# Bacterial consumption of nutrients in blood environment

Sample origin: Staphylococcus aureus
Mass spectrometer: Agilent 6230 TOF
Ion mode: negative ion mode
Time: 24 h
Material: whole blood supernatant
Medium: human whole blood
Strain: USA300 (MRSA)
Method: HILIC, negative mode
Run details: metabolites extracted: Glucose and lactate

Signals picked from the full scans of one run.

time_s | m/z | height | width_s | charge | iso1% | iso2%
92 | 361.972 | 4.4e4 | 4 | - | - | -
92 | 229.046 | 3.6e4 | 6 | - | - | -
93 | 362.974 | 8.6e5 | 7 | 1 | 8 | 3
93 | 678.886 | 8.8e4 | 7 | - | - | -
93 | 215.031 | 6.3e4 | 8 | - | - | -
94 | 460.950 | 4.0e5 | 6 | 1 | 8 | 4
94 | 238.918 | 4.7e4 | 19 | - | - | -
94 | 256.920 | 3.5e4 | 11 | - | - | -
95 | 176.935 | 1.2e5 | 18 | - | - | -
95 | 318.883 | 1.1e5 | 15 | 1 | 7 | 7
95 | 336.889 | 6.2e4 | 10 | - | - | -
96 | 292.922 | 6.1e6 | 16 | 1 | 1 | 3
96 | 194.945 | 3.5e6 | 16 | 1 | 0 | 2
96 | 142.974 | 2.2e5 | 20 | 1 | 2 | -
96 | 78.958 | 1.8e5 | 26 | - | - | -
96 | 416.860 | 5.3e4 | 9 | - | - | -
97 | 390.899 | 6.6e5 | 13 | - | - | -
97 | 512.822 | 2.5e5 | 14 | 1 | 7 | 20
97 | 610.798 | 2.4e5 | 13 | 1 | 7 | 9
97 | 488.876 | 8.4e4 | 12 | - | - | -
97 | 1017.971 | 4.6e4 | 13 | 1 | 22 | -
97 | 526.832 | 3.7e4 | 22 | - | - | -
98 | 412.881 | 1.9e5 | 33 | - | - | -
98 | 510.858 | 1.4e5 | 21 | - | - | -
99 | 187.002 | 1.6e5 | 6 | - | - | -
99 | 308.019 | 6.1e4 | 11 | - | - | -
100 | 89.023 | 1.1e5 | 8 | - | - | -
100 | 144.922 | 8.5e4 | 12 | 1 | 15 | -
100 | 769.109 | 4.4e4 | 9 | 1 | 27 | -
101 | 649.151 | 7.2e4 | 11 | 1 | 25 | -
102 | 551.175 | 4.0e5 | 10 | 1 | 26 | 6
102 | 124.997 | 8.7e4 | 6 | - | - | -
103 | 250.971 | 9.5e4 | 18 | - | - | -
103 | 323.018 | 9.4e4 | 15 | - | - | -
103 | 514.109 | 4.2e4 | 11 | - | - | -
104 | 191.018 | 6.1e6 | 13 | 1 | 7 | 2
104 | 199.036 | 5.3e5 | 6 | 1 | 8 | 34
104 | 246.986 | 9.3e4 | 4 | - | - | -
104 | 352.889 | 8.0e4 | 9 | - | - | -
104 | 147.028 | 6.9e4 | 7 | - | - | -
104 | 111.007 | 6.9e4 | 13 | - | - | -
104 | 174.038 | 6.5e4 | 7 | - | - | -
104 | 261.038 | 5.2e4 | 8 | 1 | 18 | -
104 | 272.016 | 5.1e4 | 8 | - | - | -
104 | 205.033 | 4.6e4 | 13 | - | - | -
104 | 325.010 | 4.5e4 | 14 | - | - | -
104 | 306.937 | 4.4e4 | 14 | - | - | -
104 | 296.004 | 4.2e4 | 7 | - | - | -
104 | 489.958 | 4.0e4 | 9 | - | - | -
104 | 432.855 | 3.9e4 | 8 | - | - | -
104 | 391.982 | 3.5e4 | 10 | - | - | -
104 | 208.958 | 3.4e4 | 20 | - | - | -
104 | 87.008 | 3.4e4 | 13 | - | - | -
105 | 294.004 | 5.9e5 | 9 | - | - | -
105 | 196.027 | 4.1e5 | 9 | - | - | -
105 | 149.008 | 2.1e5 | 9 | - | - | -
105 | 254.912 | 9.0e4 | 10 | - | - | -
105 | 334.881 | 7.8e4 | 9 | - | - | -
105 | 226.054 | 7.2e4 | 5 | - | - | -
105 | 307.005 | 6.9e4 | 17 | - | - | -
105 | 452.106 | 6.7e4 | 11 | - | - | -
105 | 753.234 | 6.5e4 | 10 | 1 | 35 | -
105 | 295.002 | 5.8e4 | 8 | - | - | -
105 | 272.923 | 4.6e4 | 8 | - | - | -
105 | 256.913 | 4.5e4 | 8 | - | - | -
105 | 300.045 | 4.4e4 | 8 | - | - | -
105 | 197.027 | 4.2e4 | 6 | - | - | -
106 | 183.041 | 2.0e5 | 7 | 1 | 9 | 38
106 | 147.064 | 2.0e5 | 7 | - | - | -
106 | 119.034 | 1.5e5 | 9 | - | - | -
106 | 210.058 | 6.5e4 | 5 | - | - | -
106 | 733.146 | 5.4e4 | 10 | - | - | -
106 | 511.940 | 5.0e4 | 11 | - | - | -
106 | 273.011 | 5.0e4 | 10 | - | - | -
106 | 157.022 | 4.9e4 | 4 | - | - | -
107 | 325.182 | 3.6e5 | 15 | 1 | 21 | 7
107 | 297.151 | 1.8e5 | 15 | 1 | 19 | 7
107 | 155.009 | 1.2e5 | 14 | - | - | -
107 | 635.170 | 7.7e4 | 9 | 1 | 27 | -
107 | 288.997 | 6.0e4 | 18 | 1 | 14 | -
107 | 175.033 | 4.8e4 | 9 | 1 | 20 | -
108 | 409.144 | 1.2e6 | 18 | 1 | 21 | 8
108 | 423.160 | 9.4e5 | 18 | 1 | 23 | 9
108 | 311.167 | 4.7e5 | 14 | 1 | 20 | -
108 | 395.128 | 4.6e5 | 17 | 1 | 20 | 8
108 | 437.175 | 3.5e5 | 17 | 1 | 24 | 9
108 | 252.986 | 1.7e5 | 14 | - | - | -
108 | 339.198 | 1.2e5 | 15 | 1 | 24 | 9
108 | 254.979 | 7.4e4 | 17 | - | - | -
108 | 207.012 | 6.1e4 | 24 | - | - | -
108 | 304.991 | 4.7e4 | 14 | - | - | -
108 | 302.013 | 4.6e4 | 10 | - | - | -
109 | 138.970 | 6.3e4 | 21 | - | - | -
109 | 487.209 | 3.6e4 | 10 | 1 | 40 | 109
109 | 728.793 | 3.6e4 | 31 | - | - | -
110 | 475.218 | 3.5e4 | 14 | - | - | -
112 | 352.046 | 2.3e5 | 11 | 1 | 14 | -
112 | 275.017 | 7.0e4 | 12 | - | - | -
112 | 133.989 | 6.9e4 | 16 | - | - | -
112 | 630.816 | 6.8e4 | 25 | - | - | -
112 | 222.967 | 6.3e4 | 12 | - | - | -
112 | 447.202 | 4.5e4 | 10 | 1 | 27 | -
113 | 211.011 | 9.0e4 | 30 | - | - | -
114 | 233.020 | 2.4e5 | 14 | 1 | 9 | -
114 | 132.868 | 5.8e4 | 16 | - | - | -
114 | 1055.894 | 4.4e4 | 111 | - | - | -
115 | 254.069 | 4.4e5 | 13 | 1 | 12 | 6
115 | 263.993 | 3.4e5 | 11 | - | - | -
115 | 226.012 | 1.6e5 | 11 | - | - | -
115 | 135.969 | 1.4e5 | 132 | - | - | -
115 | 124.988 | 1.1e5 | 13 | - | - | -
115 | 358.045 | 4.4e4 | 10 | - | - | -
116 | 287.994 | 7.2e4 | 21 | - | - | -
118 | 134.893 | 2.9e5 | 136 | 1 | 12 | 38
118 | 128.034 | 1.7e5 | 10 | - | - | -
118 | 164.010 | 1.5e5 | 10 | - | - | -
118 | 177.038 | 6.1e4 | 19 | - | - | -
119 | 166.016 | 7.2e5 | 7 | - | - | -
119 | 135.028 | 3.6e5 | 10 | - | - | -
119 | 532.839 | 4.5e4 | 21 | - | - | -
119 | 168.014 | 4.2e4 | 10 | - | - | -
120 | 171.006 | 9.5e4 | 9 | - | - | -
120 | 346.079 | 4.7e4 | 5 | - | - | -
121 | 314.905 | 6.5e4 | 26 | - | - | -
121 | 483.115 | 5.7e4 | 9 | - | - | -
121 | 190.018 | 5.1e4 | 12 | - | - | -
121 | 212.023 | 3.6e4 | 30 | - | - | -
122 | 209.029 | 9.1e4 | 14 | - | - | -
122 | 217.045 | 4.8e4 | 9 | - | - | -
122 | 195.042 | 3.7e4 | 7 | - | - | -
123 | 243.060 | 1.3e5 | 9 | 1 | 17 | -
123 | 257.076 | 7.5e4 | 10 | - | - | -
123 | 165.036 | 4.2e4 | 21 | - | - | -
124 | 355.054 | 1.1e5 | 9 | 1 | 15 | -
125 | 341.038 | 8.8e4 | 9 | 1 | 14 | -
125 | 569.253 | 6.5e4 | 10 | 1 | 37 | 15
125 | 699.187 | 5.3e4 | 14 | 1 | 32 | -
125 | 583.268 | 4.1e4 | 10 | 1 | 44 | 19
126 | 555.236 | 3.9e4 | 10 | 1 | 35 | 15
127 | 362.973 | 2.3e5 | 12 | 1 | 9 | 5
127 | 460.951 | 6.8e4 | 11 | - | - | -
127 | 580.909 | 6.3e4 | 9 | - | - | -
128 | 264.996 | 1.9e5 | 15 | 1 | 9 | -
128 | 277.032 | 6.3e4 | 20 | 1 | 13 | -
128 | 477.216 | 6.0e4 | 19 | - | - | -
129 | 167.019 | 1.5e5 | 14 | 1 | 9 | -
129 | 433.025 | 6.0e4 | 10 | 1 | 16 | -
129 | 359.049 | 4.8e4 | 12 | - | - | -
130 | 335.048 | 2.1e5 | 10 | 1 | 16 | 5
130 | 202.996 | 5.3e4 | 12 | - | - | -
131 | 491.231 | 1.1e5 | 19 | 1 | 26 | -
131 | 179.054 | 1.0e5 | 22 | - | - | -
131 | 292.034 | 9.5e4 | 8 | - | - | -
131 | 505.245 | 8.3e4 | 21 | 1 | 30 | -
132 | 479.196 | 1.5e5 | 14 | 1 | 27 | 11
132 | 493.213 | 1.3e5 | 14 | 1 | 30 | -
132 | 465.180 | 5.7e4 | 14 | 1 | 30 | -
132 | 417.937 | 4.9e4 | 13 | - | - | -
133 | 124.006 | 2.1e5 | 10 | - | - | -
133 | 221.982 | 1.5e5 | 11 | - | - | -
133 | 444.975 | 4.6e4 | 8 | - | - | -
134 | 507.228 | 6.5e4 | 19 | 1 | 36 | -
137 | 195.047 | 6.0e4 | 23 | - | - | -
137 | 1065.925 | 4.1e4 | 26 | 1 | 37 | -
139 | 195.809 | 3.9e4 | 19 | - | - | -
141 | 197.806 | 5.0e4 | 23 | - | - | -
142 | 61.988 | 3.2e6 | 119 | - | - | -
142 | 144.922 | 2.9e5 | 30 | 1 | 14 | 5
142 | 212.927 | 5.1e4 | 13 | - | - | -
142 | 196.927 | 4.6e4 | 6 | - | - | -
144 | 551.175 | 6.8e4 | 13 | 1 | 24 | -
145 | 215.031 | 1.1e5 | 19 | - | - | -
146 | 217.029 | 3.9e4 | 20 | - | - | -
149 | 199.036 | 1.5e5 | 11 | - | - | -
149 | 231.934 | 6.0e4 | 89 | 1 | 20 | -
149 | 201.034 | 5.8e4 | 11 | 1 | 11 | -
150 | 159.969 | 3.5e5 | 77 | - | - | -
150 | 339.199 | 1.3e5 | 82 | 1 | 25 | 10
150 | 124.984 | 1.1e5 | 41 | - | - | -
150 | 226.055 | 8.3e4 | 8 | - | - | -
150 | 630.816 | 6.5e4 | 39 | - | - | -
150 | 196.893 | 5.6e4 | 15 | - | - | -
150 | 501.145 | 4.4e4 | 31 | - | - | -
151 | 982.989 | 3.0e5 | 132 | - | - | -
151 | 487.130 | 5.4e4 | 29 | 1 | 31 | 65
152 | 292.922 | 1.0e6 | 24 | - | - | -
152 | 409.144 | 9.2e5 | 24 | 1 | 21 | 8
152 | 423.160 | 7.5e5 | 24 | 1 | 23 | 9
152 | 311.167 | 4.9e5 | 79 | 1 | 21 | 7
152 | 325.183 | 4.0e5 | 79 | 1 | 21 | -
152 | 395.128 | 3.7e5 | 24 | 1 | 20 | 9
152 | 437.175 | 2.8e5 | 24 | 1 | 23 | 10
152 | 297.151 | 2.0e5 | 77 | 1 | 19 | -
152 | 390.895 | 7.3e4 | 18 | - | - | -
152 | 510.857 | 6.2e4 | 31 | - | - | -
152 | 578.284 | 5.9e4 | 11 | 1 | 29 | -
152 | 598.256 | 3.5e4 | 10 | 1 | 33 | 23
153 | 194.944 | 7.1e5 | 39 | - | - | -
153 | 250.972 | 4.3e4 | 22 | - | - | -
153 | 480.307 | 3.5e4 | 11 | 1 | 29 | -
